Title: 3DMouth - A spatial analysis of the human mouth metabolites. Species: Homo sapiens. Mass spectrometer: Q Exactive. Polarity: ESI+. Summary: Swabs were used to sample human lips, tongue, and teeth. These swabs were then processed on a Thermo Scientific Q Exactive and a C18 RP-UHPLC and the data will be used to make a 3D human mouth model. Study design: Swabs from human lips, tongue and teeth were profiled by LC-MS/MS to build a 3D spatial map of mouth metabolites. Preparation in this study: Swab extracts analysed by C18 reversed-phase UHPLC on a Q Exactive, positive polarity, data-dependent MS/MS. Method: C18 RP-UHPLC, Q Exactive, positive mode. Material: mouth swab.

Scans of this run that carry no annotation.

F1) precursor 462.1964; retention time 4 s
large (above 30% of base peak): 155.0702 431.1913
medium (10-30%): 83.0506 99.0445 111.0456 156.0758 215.0949 243.1232 432.1940
small (below 10%): 87.0452 113.0613 129.0560 173.0833 217.1098

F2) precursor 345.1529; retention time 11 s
large (above 30% of base peak): 155.0706 345.1514
medium (10-30%): 173.0810
small (below 10%): 75.0136 79.0620 84.9608 111.0453 217.1096 265.9613 294.8723 322.8680

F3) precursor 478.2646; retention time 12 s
large (above 30% of base peak): 155.0703 433.2067 478.2655
medium (10-30%): 173.0807 217.1106 389.1877 434.2098
small (below 10%): 111.0450 156.0756

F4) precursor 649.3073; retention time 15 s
large (above 30% of base peak): 155.0703
medium (10-30%): 111.0454 173.0832 217.1100 649.3161
small (below 10%): 83.0504 156.0748 174.1864 283.0647

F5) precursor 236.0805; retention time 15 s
large (above 30% of base peak): 155.0703 213.9226 236.0803
medium (10-30%): 163.0276 169.9331 183.9124 201.9226 203.9415 219.9332 231.9335
small (below 10%): 173.0808 193.1002 214.0857 214.9259

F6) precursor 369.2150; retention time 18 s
large (above 30% of base peak): 158.1174 176.1279 238.1201
medium (10-30%): 114.0915 194.0941 202.1436 239.1234 240.1170 289.2117 369.2146
small (below 10%): 132.1019 177.1315 290.2150

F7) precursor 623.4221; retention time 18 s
large (above 30% of base peak): 158.1175 289.2119
medium (10-30%): 114.0916 290.2151
small (below 10%): 159.1210

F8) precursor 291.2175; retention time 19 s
large (above 30% of base peak): 114.0915 115.0948 158.1174 159.1208
medium (10-30%): 160.1226 291.2176
small (below 10%): 116.0969

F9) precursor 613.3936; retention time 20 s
large (above 30% of base peak): 158.1174 289.2117
medium (10-30%): 114.0915 290.2150
small (below 10%): 159.1208

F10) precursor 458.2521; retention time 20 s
large (above 30% of base peak): 114.0915 158.1174 176.1280 202.1436 289.2118 327.1579 458.2526
medium (10-30%): 126.0220 290.2148 328.1611
small (below 10%): 132.1019 145.1097 159.1209 203.1469

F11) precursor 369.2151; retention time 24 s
large (above 30% of base peak): 158.1175 176.1280 238.1203
medium (10-30%): 114.0916 194.0942 202.1437 239.1236 240.1171 289.2118 369.2148
small (below 10%): 153.1072 177.1315 290.2151

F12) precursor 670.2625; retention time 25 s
large (above 30% of base peak): 149.0709 166.0974
medium (10-30%): 167.1228
small (below 10%): 112.0509 150.0745 152.0567 167.1027

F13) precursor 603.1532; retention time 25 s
large (above 30% of base peak): 85.0289 97.0289 98.9847 127.0390 136.0617 145.0495
medium (10-30%): 158.1198 163.0601 261.0412 262.1286 325.1190 426.9980
small (below 10%): 114.0927 277.0042

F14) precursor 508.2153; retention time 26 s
large (above 30% of base peak): 136.0617 149.0709 166.0975
medium (10-30%): 150.0744
small (below 10%): 121.0776 158.1177 167.1012

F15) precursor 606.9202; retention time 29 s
large (above 30% of base peak): 136.0618
medium (10-30%): 164.0566 560.9150
small (below 10%): 97.0287 137.0665 312.0548 330.8463 348.8573 446.8918 464.8940 561.9294 578.9260

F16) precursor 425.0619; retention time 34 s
large (above 30% of base peak): 114.0917 136.0618 158.1175 289.2169 330.8466 348.8572
medium (10-30%): 97.0298 268.8955 279.0436 329.8380 347.8565
small (below 10%): 159.1228 307.0372 313.8474

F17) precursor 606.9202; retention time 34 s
large (above 30% of base peak): 136.0618
medium (10-30%): 164.0567 560.9156
small (below 10%): 97.0297 135.0556 137.0661 231.0784 330.8471 464.8904 578.9345

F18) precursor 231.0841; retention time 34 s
large (above 30% of base peak): 85.0289 231.0839
medium (10-30%): 114.0916
small (below 10%): 102.0928 111.0443 113.0852 130.0864 155.0703 158.1175 171.0650 173.0805 208.9590 214.0582 221.0921

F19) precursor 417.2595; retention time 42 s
large (above 30% of base peak): 158.1175 167.1227 192.0767 209.1032
medium (10-30%): 114.0916 155.0703 173.0809 193.0805 417.2655
small (below 10%): 111.0455 149.0727 210.1094 217.1106 289.0450

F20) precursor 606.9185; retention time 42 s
large (above 30% of base peak): 136.0618
medium (10-30%): 164.0587 560.9122
small (below 10%): 97.0297 330.8513 464.9010

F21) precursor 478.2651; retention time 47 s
large (above 30% of base peak): 123.0918 176.1281 203.0223 271.1548
medium (10-30%): 155.0725 158.1196 202.1468 204.0286 221.0364 331.0766 332.0738
small (below 10%): 114.0920 272.1642 433.2124

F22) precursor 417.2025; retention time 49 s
large (above 30% of base peak): 192.0766 209.1031
medium (10-30%): 114.0915 155.0723 167.1228 173.0807 193.0804 289.0409
small (below 10%): 149.0708 158.1197 210.1063 264.0501 271.0333 290.0473

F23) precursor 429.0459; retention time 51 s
large (above 30% of base peak): 203.0226 221.0332 331.0697
medium (10-30%): 114.0931 136.0621 158.1176 176.1309 185.0119 300.9989 332.0784
small (below 10%): 89.0611 103.0767 204.0279 331.0340

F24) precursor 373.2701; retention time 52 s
large (above 30% of base peak): 114.0929 129.0911 158.1174
medium (10-30%): 127.0881 136.0634 373.2699
small (below 10%): 130.0957 139.1672 155.0719 166.0981 173.0831 192.0778 228.9894 247.0514

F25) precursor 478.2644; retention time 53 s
large (above 30% of base peak): 158.1196 176.1281 203.0227 204.0292 221.0335 331.0694 332.0724
medium (10-30%): 155.0722 185.0135 202.1467 222.0396 333.0766 433.2161
small (below 10%): 289.2147

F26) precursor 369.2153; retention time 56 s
large (above 30% of base peak): 158.1175 176.1281 238.1201 289.2116
medium (10-30%): 114.0915 194.0971 197.0314 202.1468 238.0973 239.1269 240.1213 369.2150
small (below 10%): 153.1082 293.0540

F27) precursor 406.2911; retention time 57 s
large (above 30% of base peak): 114.0916 158.1175 289.2119
medium (10-30%): 155.0702 290.2154 389.1806
small (below 10%): 159.1209 173.0831 217.1095 330.8515

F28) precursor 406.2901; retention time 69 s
large (above 30% of base peak): 114.0917 158.1175 289.2119
medium (10-30%): 155.0701 290.2150 389.1808
small (below 10%): 159.1229 173.0831 217.1099 330.8522

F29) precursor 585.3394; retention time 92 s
large (above 30% of base peak): 114.0916 158.1175 219.0759 341.1603 585.3401
medium (10-30%): 123.0933 193.1001 342.1708
small (below 10%): 149.0722 159.1230 245.1888

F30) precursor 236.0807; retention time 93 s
large (above 30% of base peak): 155.0703 178.0610 213.9226 236.0804
medium (10-30%): 114.0916 163.0278 183.9121 193.0058 193.1001 201.9258 203.9385 219.9338 221.0673 231.9330
